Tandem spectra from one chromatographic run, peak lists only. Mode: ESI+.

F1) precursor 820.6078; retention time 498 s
78.0238 / 3, 86.0971 / 13, 91.9273 / 3, 91.9327 / 17, 125.0004 / 6, 157.9415 / 4, 184.0736 / 100, 185.0770 / 5, 310.0728 / 3, 802.6000 / 5

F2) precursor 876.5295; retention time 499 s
86.0971 / 17, 125.0001 / 9, 184.0737 / 100, 185.0780 / 3, 876.5299 / 12

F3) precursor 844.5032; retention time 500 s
60.0817 / 3, 86.0971 / 25, 91.9331 / 10, 104.1074 / 3, 125.0006 / 15, 184.0737 / 100, 377.1659 / 2, 430.6736 / 2, 844.5020 / 13

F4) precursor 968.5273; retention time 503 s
86.0971 / 24, 91.9335 / 7, 104.1072 / 3, 125.0001 / 14, 184.0738 / 100, 185.0768 / 3, 812.8903 / 2, 932.5383 / 4, 968.5257 / 12

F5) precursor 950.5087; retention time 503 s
72.9867 / 3, 86.0973 / 28, 91.9336 / 4, 104.1076 / 3, 125.0001 / 12, 184.0737 / 100, 185.0771 / 4, 198.0896 / 3, 335.3048 / 4, 342.2779 / 4, 391.1401 / 3, 654.5364 / 4, 950.5016 / 17

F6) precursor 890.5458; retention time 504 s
64.9629 / 2, 66.9259 / 2, 86.0972 / 21, 91.9325 / 23, 125.0004 / 12, 167.2080 / 3, 181.9054 / 2, 184.0736 / 100, 256.8931 / 2, 357.7903 / 2, 440.6664 / 2, 639.6762 / 3, 729.2301 / 3, 890.5430 / 5

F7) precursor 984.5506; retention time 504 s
86.0972 / 21, 91.9286 / 6, 91.9348 / 4, 125.0005 / 9, 184.0737 / 100, 185.0769 / 3, 984.5500 / 16

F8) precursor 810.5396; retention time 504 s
60.0814 / 3, 86.0971 / 18, 91.9328 / 4, 125.0003 / 11, 184.0737 / 100, 185.0768 / 3, 743.9047 / 2, 805.1891 / 2

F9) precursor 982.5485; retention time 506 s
86.0971 / 20, 91.9306 / 7, 125.0003 / 13, 184.0738 / 100, 185.0787 / 2, 982.5489 / 13

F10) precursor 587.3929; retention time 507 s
88.1126 / 6, 91.9317 / 36, 322.0432 / 5, 401.0386 / 6, 514.2620 / 6, 587.3911 / 100

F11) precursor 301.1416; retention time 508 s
80.9490 / 2, 91.9283 / 7, 91.9345 / 7, 102.0918 / 4, 106.0657 / 7, 277.0097 / 2, 301.1418 / 100

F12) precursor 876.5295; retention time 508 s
86.0972 / 17, 91.9290 / 3, 125.0002 / 11, 184.0737 / 100, 876.5264 / 15

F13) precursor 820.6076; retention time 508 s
71.0738 / 2, 86.0972 / 12, 91.9297 / 10, 125.0003 / 8, 184.0736 / 100, 239.2395 / 2, 669.9644 / 2, 675.2886 / 2, 814.7260 / 2, 820.6140 / 2

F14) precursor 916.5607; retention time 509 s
86.0972 / 27, 87.8945 / 2, 91.9333 / 3, 125.0002 / 12, 170.0018 / 3, 184.0737 / 100, 240.2141 / 3, 350.9697 / 3, 353.1436 / 3, 424.0702 / 3, 610.2155 / 4, 848.5591 / 5, 857.7427 / 4, 880.5815 / 6, 883.0623 / 3

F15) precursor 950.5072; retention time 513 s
71.0735 / 2, 86.0970 / 26, 91.9339 / 2, 125.0004 / 13, 172.9283 / 2, 184.0736 / 100, 185.0767 / 3, 240.7900 / 2, 773.3627 / 2, 950.5042 / 23

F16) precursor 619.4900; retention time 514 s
59.0612 / 16, 91.9327 / 11, 191.2197 / 4, 339.2513 / 59, 340.2553 / 6, 619.4927 / 100

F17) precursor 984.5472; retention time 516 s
71.0738 / 3, 86.0971 / 23, 91.9323 / 5, 104.1075 / 3, 125.0001 / 15, 184.0736 / 100, 185.0771 / 5, 984.5489 / 15

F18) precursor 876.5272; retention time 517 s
86.0971 / 17, 91.9302 / 4, 125.0004 / 9, 184.0737 / 100, 876.5303 / 12

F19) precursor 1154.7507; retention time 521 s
86.0972 / 10, 91.9326 / 3, 107.0496 / 2, 112.9188 / 2, 163.1118 / 4, 184.0740 / 23, 188.0836 / 5, 200.8478 / 2, 203.1069 / 18, 219.1732 / 4, 221.1178 / 3, 232.1103 / 3, 259.1419 / 4, 259.1693 / 100, 260.1726 / 5, 457.0605 / 3, 614.2783 / 3, 1007.5843 / 3

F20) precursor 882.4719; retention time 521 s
86.0971 / 19, 91.9332 / 2, 104.1074 / 2, 125.0001 / 11, 184.0736 / 100, 185.0770 / 7, 882.4699 / 8

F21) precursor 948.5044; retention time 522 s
86.0971 / 27, 91.9308 / 11, 125.0003 / 10, 184.0737 / 100, 185.0759 / 2, 244.1200 / 2, 264.8840 / 2, 279.0369 / 2, 315.2798 / 2, 478.2244 / 3, 912.5341 / 3, 948.5024 / 23

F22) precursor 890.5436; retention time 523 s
86.0973 / 19, 91.9341 / 9, 125.0007 / 11, 184.0737 / 100, 185.0781 / 2, 890.5348 / 8

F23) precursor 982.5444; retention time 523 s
86.0972 / 23, 125.0001 / 11, 184.0737 / 100, 185.0768 / 6, 982.5566 / 14

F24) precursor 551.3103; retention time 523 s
57.0708 / 3, 59.0612 / 3, 80.9486 / 100, 91.9282 / 7, 91.9344 / 12, 109.1013 / 3, 127.1121 / 2, 164.9211 / 3, 165.0901 / 3, 225.0611 / 3, 269.0705 / 2, 291.9149 / 3, 315.8354 / 3, 327.2531 / 6, 459.3632 / 4, 493.3507 / 29, 533.4568 / 3, 547.1434 / 3

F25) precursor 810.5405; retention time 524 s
60.0817 / 2, 86.0970 / 23, 91.9294 / 3, 125.0001 / 13, 184.0738 / 100, 185.0769 / 3, 810.5479 / 3

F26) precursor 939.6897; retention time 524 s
86.0970 / 24, 87.9015 / 2, 91.9298 / 10, 119.8458 / 2, 125.0002 / 14, 146.9829 / 3, 184.0736 / 100, 185.0769 / 3, 231.8488 / 2, 327.2545 / 3, 327.8551 / 3, 469.3284 / 37, 470.3354 / 2, 493.3508 / 35

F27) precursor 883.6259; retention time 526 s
86.0971 / 23, 91.9311 / 4, 125.0002 / 9, 184.0736 / 100, 185.0772 / 8, 327.2534 / 4, 413.2670 / 26, 414.2712 / 4, 493.3505 / 27, 494.3547 / 3

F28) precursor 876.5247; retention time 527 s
86.0972 / 21, 91.9294 / 8, 125.0003 / 5, 184.0736 / 100, 524.7742 / 2, 617.2061 / 2, 778.3551 / 2, 876.5271 / 15

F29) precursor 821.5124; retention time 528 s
86.0972 / 21, 91.9283 / 9, 91.9345 / 11, 95.0350 / 2, 95.0862 / 3, 125.0002 / 11, 175.9762 / 2, 184.0737 / 100, 185.0772 / 4, 284.6884 / 2, 284.7234 / 2, 317.7993 / 2, 321.7384 / 3, 343.2784 / 3, 354.4102 / 2, 479.1125 / 3, 692.2349 / 3, 803.5055 / 3

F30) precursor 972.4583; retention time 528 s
86.0971 / 26, 91.9320 / 3, 125.0000 / 14, 184.0737 / 100, 185.0773 / 5, 777.9208 / 3, 947.8713 / 3, 972.4679 / 15

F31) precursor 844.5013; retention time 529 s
60.0817 / 3, 86.0971 / 21, 125.0002 / 10, 184.0737 / 100, 844.5013 / 12

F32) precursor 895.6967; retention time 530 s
68.9798 / 3, 86.0975 / 14, 91.9307 / 25, 104.1080 / 4, 120.9357 / 3, 125.0007 / 6, 184.0737 / 60, 307.1867 / 4, 328.2158 / 4, 425.3394 / 100, 426.3434 / 5, 493.3473 / 24, 605.0666 / 4, 613.8326 / 4

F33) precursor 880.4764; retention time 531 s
86.0972 / 20, 91.9342 / 3, 125.0004 / 10, 184.0737 / 100, 185.0779 / 3, 880.4811 / 11

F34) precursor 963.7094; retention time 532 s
86.0971 / 18, 91.9305 / 14, 125.0003 / 17, 127.1119 / 6, 175.0201 / 3, 184.0737 / 100, 327.2540 / 16, 349.2343 / 7, 493.3506 / 89, 494.3488 / 6, 737.2967 / 4

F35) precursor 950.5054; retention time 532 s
86.0972 / 31, 91.9312 / 4, 125.0001 / 15, 184.0736 / 100, 185.0780 / 4, 198.0901 / 4, 950.4981 / 13

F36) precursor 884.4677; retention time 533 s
86.0972 / 18, 125.0000 / 11, 184.0737 / 100, 185.0770 / 11, 413.2659 / 9, 493.3519 / 3, 884.4753 / 9

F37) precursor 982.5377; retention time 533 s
86.0972 / 24, 91.9289 / 8, 91.9351 / 4, 104.1081 / 2, 125.0000 / 15, 184.0737 / 100, 185.0777 / 3, 946.5564 / 2, 982.5302 / 9

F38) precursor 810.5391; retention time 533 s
60.0817 / 3, 86.0972 / 17, 91.9320 / 16, 125.0004 / 4, 184.0737 / 100, 728.5724 / 2, 757.4882 / 2, 810.5485 / 4

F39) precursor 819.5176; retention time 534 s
60.0817 / 4, 73.0291 / 3, 86.0971 / 21, 118.0470 / 4, 125.0004 / 12, 130.9346 / 3, 141.1400 / 3, 184.0736 / 100, 192.0450 / 3, 246.1288 / 3, 473.5215 / 3, 644.3978 / 4, 801.5046 / 7, 802.5099 / 4

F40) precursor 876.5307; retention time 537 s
71.0734 / 2, 86.0970 / 17, 91.9294 / 19, 91.9356 / 5, 125.0000 / 10, 184.0737 / 100, 185.0768 / 3, 322.9786 / 3, 502.2862 / 3, 876.5267 / 9

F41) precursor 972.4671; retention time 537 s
86.0971 / 25, 91.9332 / 13, 104.1076 / 2, 124.9998 / 13, 184.0737 / 100, 185.0775 / 6, 972.4677 / 15

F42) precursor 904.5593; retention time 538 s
86.0972 / 17, 91.9288 / 11, 91.9349 / 7, 104.1080 / 3, 125.0004 / 12, 146.9828 / 3, 184.0737 / 100, 743.7239 / 2, 904.5599 / 11

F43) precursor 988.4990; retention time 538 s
71.0739 / 2, 86.0971 / 20, 91.9302 / 6, 125.0002 / 17, 184.0737 / 100, 988.5053 / 13

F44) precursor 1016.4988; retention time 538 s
71.0740 / 3, 86.0971 / 34, 91.9322 / 2, 99.9073 / 2, 125.0003 / 18, 128.8975 / 3, 147.1398 / 2, 184.0736 / 100, 185.0769 / 4, 198.0878 / 3, 307.6691 / 2, 1016.4913 / 23

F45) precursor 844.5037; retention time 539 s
60.0815 / 3, 86.0971 / 25, 91.9298 / 5, 125.0002 / 10, 184.0737 / 100, 844.5044 / 13

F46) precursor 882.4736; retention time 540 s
86.0972 / 22, 125.0001 / 11, 184.0737 / 100, 185.0769 / 5, 882.4843 / 10

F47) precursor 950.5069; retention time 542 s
75.9115 / 2, 86.0971 / 28, 91.9295 / 14, 91.9357 / 4, 125.0005 / 14, 184.0737 / 100, 185.0769 / 4, 204.0518 / 2, 377.0710 / 2, 466.3923 / 3, 587.7765 / 3, 922.6221 / 2, 950.5020 / 14

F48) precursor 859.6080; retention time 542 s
60.0817 / 3, 86.0972 / 22, 91.9298 / 5, 91.9351 / 3, 124.9997 / 6, 184.0736 / 100, 395.8967 / 4, 413.2669 / 38, 469.3288 / 33, 534.5844 / 3, 583.4247 / 4

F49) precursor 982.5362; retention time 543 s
86.0972 / 29, 91.9331 / 10, 125.0002 / 15, 184.0737 / 100, 185.0761 / 2, 198.0892 / 2, 946.5557 / 6, 982.5329 / 10

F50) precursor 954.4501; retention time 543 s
86.0971 / 34, 91.9339 / 13, 125.0001 / 19, 162.1103 / 2, 184.0738 / 100, 185.0769 / 3, 212.9362 / 2, 225.8070 / 2, 312.3214 / 3, 326.1484 / 3, 451.8208 / 3, 638.9473 / 3, 954.4467 / 17

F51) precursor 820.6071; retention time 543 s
59.0612 / 3, 60.0818 / 3, 86.0972 / 20, 91.9290 / 11, 91.9352 / 4, 104.1078 / 3, 125.0007 / 9, 127.8596 / 2, 184.0736 / 100, 185.0767 / 2, 379.8353 / 2, 670.1893 / 2, 724.4997 / 3, 788.5876 / 2

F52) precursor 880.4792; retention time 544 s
86.0972 / 20, 125.0003 / 11, 184.0737 / 100, 185.0774 / 3, 880.4831 / 11

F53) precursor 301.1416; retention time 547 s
91.9315 / 15, 102.0916 / 2, 106.0658 / 8, 110.9577 / 2, 301.1420 / 100

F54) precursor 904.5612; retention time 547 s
86.0972 / 27, 91.9317 / 15, 125.0002 / 9, 146.9819 / 3, 184.0738 / 100, 185.0773 / 3, 611.4647 / 3, 612.4595 / 2, 904.5528 / 9

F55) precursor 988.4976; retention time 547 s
71.0738 / 3, 86.0972 / 22, 125.0001 / 16, 184.0737 / 100, 185.0767 / 7, 988.5003 / 17

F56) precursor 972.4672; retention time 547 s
86.0973 / 25, 91.9298 / 13, 125.0002 / 20, 184.0737 / 100, 185.0768 / 7, 495.4918 / 2, 545.1769 / 2, 972.4644 / 16

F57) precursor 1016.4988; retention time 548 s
71.0740 / 3, 86.0972 / 28, 91.9282 / 2, 91.9333 / 4, 125.0006 / 12, 148.9885 / 2, 184.0738 / 100, 185.0775 / 4, 198.0899 / 3, 231.0000 / 2, 391.1016 / 2, 453.4224 / 2, 454.6930 / 2, 980.4705 / 2, 1016.4929 / 25

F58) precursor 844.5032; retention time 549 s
60.0817 / 3, 86.0971 / 25, 91.9289 / 4, 91.9342 / 3, 104.9156 / 2, 125.0002 / 13, 184.0736 / 100, 185.0760 / 3, 289.2130 / 2, 492.1105 / 3, 844.5035 / 16

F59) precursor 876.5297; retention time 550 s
86.0971 / 25, 91.9299 / 27, 121.0098 / 3, 123.9978 / 3, 125.0002 / 6, 184.0737 / 100, 185.0766 / 5, 504.4848 / 4, 866.9686 / 4, 876.5168 / 6

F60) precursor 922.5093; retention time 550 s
81.0108 / 2, 86.0972 / 17, 91.9322 / 3, 125.0003 / 13, 184.0737 / 100, 185.0762 / 3, 318.1777 / 3, 327.8144 / 2, 645.8835 / 3, 682.8822 / 3, 802.0261 / 3

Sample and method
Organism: Homo sapiens
Acquired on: Q-Exactive
Preparation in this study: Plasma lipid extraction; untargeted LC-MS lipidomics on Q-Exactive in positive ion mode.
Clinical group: early-stage lung cancer
Material: plasma
Method: positive mode LC-MS, Q-Exactive
Title: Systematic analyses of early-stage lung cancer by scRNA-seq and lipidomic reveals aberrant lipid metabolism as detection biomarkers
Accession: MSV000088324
